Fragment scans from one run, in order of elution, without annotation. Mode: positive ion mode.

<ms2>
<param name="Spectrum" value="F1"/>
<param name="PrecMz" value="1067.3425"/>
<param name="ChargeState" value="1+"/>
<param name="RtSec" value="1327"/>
<mz>980.2078 1032.4492 1010.7628 812.6351 1018.7457 917.2084 1005.6562 1008.5018 983.7572 870.0880 1022.8063 832.2135 1050.8066 915.2996 1051.4082</mz>
<i>1.00 0.76 0.65 0.52 0.32 0.30 0.30 0.25 0.24 0.23 0.21 0.21 0.15 0.11 0.07</i>
</ms2>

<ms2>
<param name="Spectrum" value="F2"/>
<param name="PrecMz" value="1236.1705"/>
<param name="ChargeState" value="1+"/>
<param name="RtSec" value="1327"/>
<mz>1188.0583 1201.9508 1100.0234 1204.0485 1114.0587 1219.9650 1187.3037 1099.1989 1026.0543 1203.2899 1130.0691 1113.0358 1011.9622 1218.9099</mz>
<i>1.00 0.79 0.33 0.26 0.22 0.17 0.14 0.07 0.06 0.06 0.04 0.03 0.03 0.02</i>
</ms2>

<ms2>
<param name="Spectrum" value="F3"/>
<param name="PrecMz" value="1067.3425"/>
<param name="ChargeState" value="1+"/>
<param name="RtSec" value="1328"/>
<mz>979.1798 1048.6313 1007.6412 905.2097 1009.2711 1017.6710 325.2377 916.0527 893.8035 991.5968 1049.6481 1042.7767 474.9987 779.4952 443.1768 884.5269 759.6658 1045.3762</mz>
<i>1.00 0.77 0.68 0.53 0.49 0.42 0.39 0.28 0.26 0.25 0.22 0.20 0.19 0.19 0.17 0.17 0.16 0.16</i>
</ms2>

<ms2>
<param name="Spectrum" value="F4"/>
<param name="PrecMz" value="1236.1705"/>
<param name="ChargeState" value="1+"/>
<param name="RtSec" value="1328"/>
<mz>1186.9972 1200.9618 1098.9824 1113.0609 1203.0477 1219.0013 1024.9518 1202.1602 1128.9398 1011.0090 1217.9716</mz>
<i>1.00 0.68 0.38 0.23 0.22 0.16 0.08 0.05 0.04 0.04 0.02</i>
</ms2>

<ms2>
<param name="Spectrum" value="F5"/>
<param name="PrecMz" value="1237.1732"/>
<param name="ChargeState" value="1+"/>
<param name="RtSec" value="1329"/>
<mz>1189.9945 1204.0361 1102.0039 1206.0745 1222.1674 1116.0128 1101.0817 1202.9775 1204.7572 1115.0376 1028.0773 1027.0344 1132.0670 1014.0211 1100.1056</mz>
<i>1.00 0.57 0.28 0.25 0.17 0.12 0.06 0.05 0.04 0.04 0.04 0.03 0.03 0.02 0.02</i>
</ms2>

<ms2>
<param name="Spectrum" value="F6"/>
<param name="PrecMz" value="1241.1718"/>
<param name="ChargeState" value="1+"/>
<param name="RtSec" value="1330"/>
<mz>1192.0094 1205.9417 1103.9520 1207.8557 1224.0210 1117.9993 1191.1602 1102.9718 1117.1416 1030.0248 1222.9689 1101.9747 1116.2976 1133.9540</mz>
<i>1.00 0.70 0.34 0.28 0.17 0.15 0.12 0.08 0.05 0.05 0.04 0.04 0.03 0.02</i>
</ms2>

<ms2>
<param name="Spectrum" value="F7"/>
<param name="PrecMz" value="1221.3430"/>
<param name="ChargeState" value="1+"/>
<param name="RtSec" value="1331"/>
<mz>1187.1328 355.0657 1185.7814 429.1832 503.0655 504.1246 431.1075 281.0242 445.0833 430.1286 357.0804 505.1775 356.1339 1171.2146 446.1618 282.1277 727.2698 965.1069</mz>
<i>1.00 0.23 0.17 0.16 0.15 0.10 0.08 0.08 0.07 0.07 0.07 0.06 0.06 0.04 0.04 0.03 0.03 0.03</i>
</ms2>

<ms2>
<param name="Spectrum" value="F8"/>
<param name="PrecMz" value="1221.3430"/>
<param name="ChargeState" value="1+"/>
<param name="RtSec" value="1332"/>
<mz>1186.2153 429.1329 355.0946 430.1482 503.1082 1185.0917 504.2144 341.1484 1183.9801 356.1087 281.1147 445.1313 371.2109 725.1170 446.1367 325.9454 578.1284 342.1121</mz>
<i>1.00 0.31 0.31 0.28 0.26 0.24 0.16 0.13 0.13 0.12 0.10 0.08 0.08 0.04 0.03 0.03 0.03 0.03</i>
</ms2>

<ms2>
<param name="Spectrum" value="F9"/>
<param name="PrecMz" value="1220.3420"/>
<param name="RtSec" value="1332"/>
<mz>1185.2916 429.0377 503.1020 1184.5962 355.0564 281.1136 341.0295 1183.5808 371.1864 445.0992 1169.2334 298.9941 577.2175 266.9828 325.0766 815.2050 651.1384 1168.1001</mz>
<i>1.00 0.62 0.49 0.43 0.41 0.22 0.17 0.15 0.09 0.09 0.07 0.05 0.04 0.04 0.04 0.04 0.03 0.03</i>
</ms2>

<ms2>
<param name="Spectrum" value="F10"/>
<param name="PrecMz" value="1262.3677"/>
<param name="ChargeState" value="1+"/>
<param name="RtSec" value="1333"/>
<mz>1174.8381 1100.7399 1173.0094 1224.7068 1194.8080 893.8082 736.1449 966.3623 1085.9684 952.0665 449.0985 1081.2668 634.5349 1024.7996 1041.0806 1175.5522 524.4652 952.8568</mz>
<i>1.00 0.27 0.13 0.07 0.06 0.06 0.06 0.05 0.04 0.04 0.04 0.04 0.03 0.03 0.03 0.03 0.02 0.02</i>
</ms2>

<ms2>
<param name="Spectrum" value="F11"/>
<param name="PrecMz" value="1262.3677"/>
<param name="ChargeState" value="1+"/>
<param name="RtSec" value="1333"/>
<mz>1174.0292 1099.2114 818.2012 801.2988 1080.0516 1100.1837 1039.2048 1012.2330 966.3668 1040.2227 993.3787 1196.1416 1084.9032 1086.0432 1203.4198 965.6345</mz>
<i>1.00 0.28 0.23 0.17 0.15 0.14 0.12 0.11 0.10 0.10 0.07 0.07 0.06 0.06 0.06 0.03</i>
</ms2>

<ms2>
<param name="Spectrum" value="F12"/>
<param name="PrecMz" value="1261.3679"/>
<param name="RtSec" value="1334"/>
<mz>1173.0110 1084.9388 1243.6903 965.0456 1099.9176 1010.7063 996.9360 979.7667 1099.0214 1165.2957 922.5926 1139.0618 799.9981 1200.9912 594.9681 1181.0315</mz>
<i>1.00 0.29 0.21 0.19 0.19 0.15 0.15 0.14 0.14 0.09 0.09 0.05 0.05 0.05 0.04 0.03</i>
</ms2>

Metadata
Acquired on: LTQ Velos ETD
Run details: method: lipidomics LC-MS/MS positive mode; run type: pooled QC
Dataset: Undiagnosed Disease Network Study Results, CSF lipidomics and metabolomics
